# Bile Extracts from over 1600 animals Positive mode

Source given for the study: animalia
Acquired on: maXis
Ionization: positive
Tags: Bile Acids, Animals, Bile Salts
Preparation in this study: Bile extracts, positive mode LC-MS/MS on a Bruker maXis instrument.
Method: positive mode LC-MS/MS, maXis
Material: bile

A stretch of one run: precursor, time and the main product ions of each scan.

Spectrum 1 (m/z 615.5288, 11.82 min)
Top [>50%]: 331.2576 | High [15-50%]: 332.2618	615.5347 | Mid [4-15%]: 359.2948 | Low [<4%]: 109.1048	161.1334	307.2257	307.2623	333.2609	360.2950

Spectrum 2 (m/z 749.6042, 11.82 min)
Top [>50%]: 381.2593	749.5980 | High [15-50%]: 382.2589 | Mid [4-15%]: 184.0731	331.2572	379.2336	383.2608	746.5829	746.6276	747.6171

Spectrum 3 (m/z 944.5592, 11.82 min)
Top [>50%]: 808.5851	809.5823 | High [15-50%]: 146.9827	625.5121	626.5126	749.5106	750.5145 | Mid [4-15%]: 331.2601	810.5928	941.7236

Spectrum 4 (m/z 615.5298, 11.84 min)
Top [>50%]: 331.2579 | High [15-50%]: 332.2617	615.5295 | Low [<4%]: 307.2567	331.1527	333.2660	359.2904

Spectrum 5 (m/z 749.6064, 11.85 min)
Top [>50%]: 381.2587	749.6033 | High [15-50%]: 382.2604 | Mid [4-15%]: 331.2608	747.6085 | Low [<4%]: 383.2681	615.5291	746.5804	746.6255	747.5621

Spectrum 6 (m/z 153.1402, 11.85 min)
Top [>50%]: 153.1407 | Mid [4-15%]: 96.0838	98.0866	125.1079	125.1393 | Low [<4%]: 111.0811	111.0953	138.1109

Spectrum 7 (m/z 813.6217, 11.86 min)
Top [>50%]: 184.0741 | High [15-50%]: 146.9829 | Mid [4-15%]: 185.0754	604.5410	626.5194	627.5209	749.6009	750.5139	809.5845	810.5931

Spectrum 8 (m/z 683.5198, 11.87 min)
Top [>50%]: 331.2592 | High [15-50%]: 332.2642	399.2560 | Mid [4-15%]: 209.1290	331.1763	400.2697	403.3054	405.3017	615.5358	680.5742

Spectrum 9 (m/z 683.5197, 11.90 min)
Top [>50%]: 331.2588 | Mid [4-15%]: 331.1965	332.2565	399.2697	401.3087	403.3022	405.3232	615.5135	616.5637	680.5617

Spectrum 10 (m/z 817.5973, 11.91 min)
Top [>50%]: 184.0734	749.6064	750.6019 | High [15-50%]: 158.9641	185.0746	381.2603	751.6129 | Mid [4-15%]: 186.0826	226.9519	750.5042

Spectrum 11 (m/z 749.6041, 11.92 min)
Top [>50%]: 381.2581	749.6036 | High [15-50%]: 382.2623 | Mid [4-15%]: 331.2590 | Low [<4%]: 195.0942	369.3427	383.2587	615.5433

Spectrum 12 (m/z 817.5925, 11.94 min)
Top [>50%]: 184.0745	749.5991 | High [15-50%]: 381.2605	749.5096	750.6119 | Mid [4-15%]: 146.9815	185.0779	382.2661	751.6207	815.6616

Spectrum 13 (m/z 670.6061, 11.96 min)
Top [>50%]: 670.6097 | Mid [4-15%]: 140.0718	264.2621	300.2879	304.2320	362.3026	385.2896	405.2979	668.5206	668.5660

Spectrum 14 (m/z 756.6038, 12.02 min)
Top [>50%]: 184.0739 | High [15-50%]: 688.6179	689.6232 | Mid [4-15%]: 185.0796	447.3411	688.5158	690.6242 | Low [<4%]: 685.6209	688.4599	691.5945

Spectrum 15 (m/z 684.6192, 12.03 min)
Top [>50%]: 684.6211 | High [15-50%]: 331.2545 | Mid [4-15%]: 332.2615	399.2671	403.2979 | Low [<4%]: 319.1743	400.2591	402.3440	615.4982	682.5573

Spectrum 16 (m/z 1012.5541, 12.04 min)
Top [>50%]: 808.5816 | High [15-50%]: 146.9848	421.2356	625.5074	749.5156	808.4757	809.5816 | Mid [4-15%]: 750.4967	1010.7368	1010.7939

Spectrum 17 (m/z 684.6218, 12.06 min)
Top [>50%]: 684.6216 | High [15-50%]: 331.2576 | Mid [4-15%]: 399.2659	615.5394 | Low [<4%]: 319.1944	402.3405	616.4958	681.5377	681.5812	682.5787

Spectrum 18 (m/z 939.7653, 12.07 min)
Top [>50%]: 808.5804	939.7646 | High [15-50%]: 146.9819	331.2572	615.5286	625.5018	657.5087	749.5080	808.4819	937.7445

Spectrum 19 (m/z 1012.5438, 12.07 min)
Top [>50%]: 808.5829	809.5801 | High [15-50%]: 146.9841	421.2261	625.5161	749.5164	750.5047	808.4640 | Mid [4-15%]: 626.5208	749.4687

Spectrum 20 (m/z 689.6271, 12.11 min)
Top [>50%]: 689.6224 | High [15-50%]: 686.6272	687.5711 | Mid [4-15%]: 319.1653	321.1964	361.2264	403.3257	685.6125	686.4402	687.4528

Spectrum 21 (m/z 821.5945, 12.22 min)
Top [>50%]: 808.5804 | High [15-50%]: 146.9846	184.0722	625.5192	651.5257	749.5107	750.5108	775.5310	809.5877	810.5988

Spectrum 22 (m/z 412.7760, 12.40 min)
Top [>50%]: 337.2030 | High [15-50%]: 163.0164	319.1898	338.2047	355.2069 | Mid [4-15%]: 125.0017	339.2106	341.2298	359.2382	360.2202

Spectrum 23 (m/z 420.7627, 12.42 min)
Top [>50%]: 335.1657 | High [15-50%]: 163.0155	333.1502	336.1666	351.1633 | Mid [4-15%]: 181.0268	184.0743	189.0053	334.1636	353.1805

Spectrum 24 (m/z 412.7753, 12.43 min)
Top [>50%]: 337.2038 | High [15-50%]: 319.1923	338.2088	355.2113 | Mid [4-15%]: 163.0176	184.0760	339.2077	341.2000	359.2346	360.2232

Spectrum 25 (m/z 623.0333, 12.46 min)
Top [>50%]: 477.9921	540.0064	623.0339 | High [15-50%]: 393.9730	415.9681	455.9889	475.9938	541.0146	558.0138 | Mid [4-15%]: 331.9519

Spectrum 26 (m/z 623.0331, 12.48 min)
Top [>50%]: 540.0060	623.0325 | High [15-50%]: 393.9684	455.9848	475.9943	477.9922	541.0102	558.0150 | Mid [4-15%]: 413.9787	415.9697

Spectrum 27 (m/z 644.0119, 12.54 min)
Top [>50%]: 333.2770 | High [15-50%]: 334.2795 | Mid [4-15%]: 264.2739	333.2129	334.2484	335.1599	335.2828	355.1903	378.2115	644.0062

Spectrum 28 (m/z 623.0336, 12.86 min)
Top [>50%]: 540.0060	623.0310 | High [15-50%]: 393.9703	455.9865	475.9926	477.9891	558.0179 | Mid [4-15%]: 413.9754	415.9735	541.0101

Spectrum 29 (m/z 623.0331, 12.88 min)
Top [>50%]: 540.0048	623.0307 | High [15-50%]: 393.9715	413.9742	415.9695	455.9870	475.9929	477.9890	558.0175 | Mid [4-15%]: 331.9542

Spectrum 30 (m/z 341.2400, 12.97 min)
Top [>50%]: 327.0754 | High [15-50%]: 152.0648	233.0371 | Mid [4-15%]: 149.1252	153.0692	228.0921	229.1034	251.0302	251.0511	331.2059

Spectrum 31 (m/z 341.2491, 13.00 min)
Top [>50%]: 327.0778 | High [15-50%]: 233.0375 | Mid [4-15%]: 135.1203	152.0646	153.0744	215.0276	228.0826	229.0955	251.0478	327.0253

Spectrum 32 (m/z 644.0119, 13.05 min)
Top [>50%]: 333.2762 | High [15-50%]: 334.2787 | Mid [4-15%]: 333.1735	333.2237	335.1714	335.2826	339.2182	349.0625	353.1762	355.1906

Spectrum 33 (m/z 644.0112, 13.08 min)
Top [>50%]: 333.2746 | High [15-50%]: 334.2806 | Mid [4-15%]: 125.0989	311.1484	333.1097	333.2033	335.1677	337.1943	355.1912	602.0184

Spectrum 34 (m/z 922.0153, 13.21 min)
Top [>50%]: 922.0207 | Mid [4-15%]: 265.2512	301.1451 | Low [<4%]: 182.9355	339.2227	379.2725	381.2646	478.8938	622.0063	677.9778

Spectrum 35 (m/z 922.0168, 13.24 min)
Top [>50%]: 922.0115 | Mid [4-15%]: 301.1325	789.9885 | Low [<4%]: 597.1470	747.8760

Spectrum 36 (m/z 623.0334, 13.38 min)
Top [>50%]: 540.0056	623.0322 | High [15-50%]: 393.9720	413.9773	415.9690	455.9876	475.9936	477.9893	558.0154 | Mid [4-15%]: 331.9549

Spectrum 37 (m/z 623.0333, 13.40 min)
Top [>50%]: 540.0053	623.0327 | High [15-50%]: 393.9703	455.9893	475.9937	477.9869	558.0200 | Mid [4-15%]: 413.9758	415.9739	541.0117

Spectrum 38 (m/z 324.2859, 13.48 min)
Top [>50%]: 153.0726	233.0372	251.0482 | High [15-50%]: 95.0852	107.0874	109.1056	133.1049	152.0621	215.0220	228.0962

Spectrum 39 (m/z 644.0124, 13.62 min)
Top [>50%]: 333.2755 | Mid [4-15%]: 333.1953	334.2299	334.2760	335.2905	339.2209	355.1982	411.2025	644.0161 | Low [<4%]: 240.9245

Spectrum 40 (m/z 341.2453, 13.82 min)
Top [>50%]: 327.0788 | High [15-50%]: 153.0741	233.0353	251.0458 | Mid [4-15%]: 149.0308	152.0577	161.1242	229.0075	313.2156	331.2120

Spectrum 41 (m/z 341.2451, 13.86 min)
Top [>50%]: 327.0772 | High [15-50%]: 233.0381	251.0443 | Mid [4-15%]: 147.1210	152.0629	153.0689	170.1448	228.0799	228.1003	331.2126

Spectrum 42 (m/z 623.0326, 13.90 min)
Top [>50%]: 540.0071	623.0314 | High [15-50%]: 393.9701	415.9731	455.9868	475.9936	477.9880	558.0137 | Mid [4-15%]: 413.9756	541.0103

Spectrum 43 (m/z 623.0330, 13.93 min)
Top [>50%]: 540.0069	623.0309 | High [15-50%]: 393.9716	413.9774	415.9736	455.9871	475.9920	477.9869	558.0151 | Mid [4-15%]: 541.0078
